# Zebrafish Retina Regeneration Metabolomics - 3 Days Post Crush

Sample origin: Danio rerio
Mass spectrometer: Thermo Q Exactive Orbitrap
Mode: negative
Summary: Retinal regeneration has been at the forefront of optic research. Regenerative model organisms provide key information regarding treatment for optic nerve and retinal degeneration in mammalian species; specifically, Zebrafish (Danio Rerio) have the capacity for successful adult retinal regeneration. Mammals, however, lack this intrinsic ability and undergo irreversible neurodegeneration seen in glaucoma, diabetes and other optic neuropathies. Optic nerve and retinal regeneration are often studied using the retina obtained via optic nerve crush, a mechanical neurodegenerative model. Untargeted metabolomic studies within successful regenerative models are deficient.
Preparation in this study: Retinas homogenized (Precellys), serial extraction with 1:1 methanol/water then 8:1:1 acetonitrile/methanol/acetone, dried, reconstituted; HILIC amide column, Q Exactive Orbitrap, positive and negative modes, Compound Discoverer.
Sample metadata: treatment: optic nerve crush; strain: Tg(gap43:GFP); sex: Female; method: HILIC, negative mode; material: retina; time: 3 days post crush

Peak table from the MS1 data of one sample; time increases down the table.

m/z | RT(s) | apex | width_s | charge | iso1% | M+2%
190.859 | 777 | 4.6e4 | 72 | - | - | -
194.111 | 777 | 3.3e4 | 28 | - | - | -
215.981 | 777 | 3.3e4 | 12 | - | - | -
174.954 | 778 | 6.6e4 | 25 | - | - | -
201.113 | 778 | 4.3e4 | 27 | - | - | -
217.003 | 778 | 3.9e4 | 16 | - | - | -
357.176 | 778 | 3.3e4 | 6 | - | - | -
116.939 | 780 | 5.8e4 | 7 | - | - | -
206.155 | 780 | 4.2e4 | 20 | - | - | -
116.079 | 780 | 4.0e4 | 17 | - | - | -
187.061 | 780 | 4.0e4 | 42 | - | - | -
147.004 | 780 | 3.8e4 | 18 | - | - | -
130.058 | 781 | 5.0e4 | 141 | - | - | -
160.954 | 781 | 3.5e4 | 27 | - | - | -
189.861 | 781 | 3.4e4 | 12 | - | - | -
167.065 | 782 | 4.2e4 | 34 | - | - | -
119.993 | 782 | 3.8e4 | 7 | - | - | -
264.161 | 783 | 3.8e4 | 22 | - | - | -
301.072 | 784 | 3.1e4 | 6 | - | - | -
215.859 | 785 | 3.1e4 | 6 | - | - | -
197.154 | 786 | 3.7e4 | 18 | - | - | -
176.127 | 786 | 3.5e4 | 7 | - | - | -
141.936 | 786 | 3.5e4 | 15 | - | - | -
87.718 | 786 | 2.8e4 | 10 | - | - | -
216.880 | 787 | 5.1e4 | 122 | - | - | -
205.160 | 787 | 3.0e4 | 6 | - | - | -
134.917 | 788 | 4.1e4 | 5 | - | - | -
185.932 | 788 | 3.5e4 | 15 | - | - | -
352.225 | 788 | 2.9e4 | 9 | - | - | -
110.024 | 789 | 3.9e4 | 40 | - | - | -
339.762 | 790 | 3.4e4 | 6 | - | - | -
87.019 | 791 | 4.9e4 | 12 | - | - | -
289.897 | 791 | 4.0e4 | 8 | - | - | -
148.095 | 791 | 3.6e4 | 12 | - | - | -
251.149 | 792 | 5.1e4 | 58 | - | - | -
105.045 | 792 | 3.4e4 | 18 | - | - | -
172.025 | 793 | 9.6e4 | 131 | - | - | -
116.915 | 793 | 7.0e4 | 15 | - | - | -
148.023 | 793 | 4.5e4 | 42 | - | - | -
88.003 | 793 | 4.0e4 | 16 | - | - | -
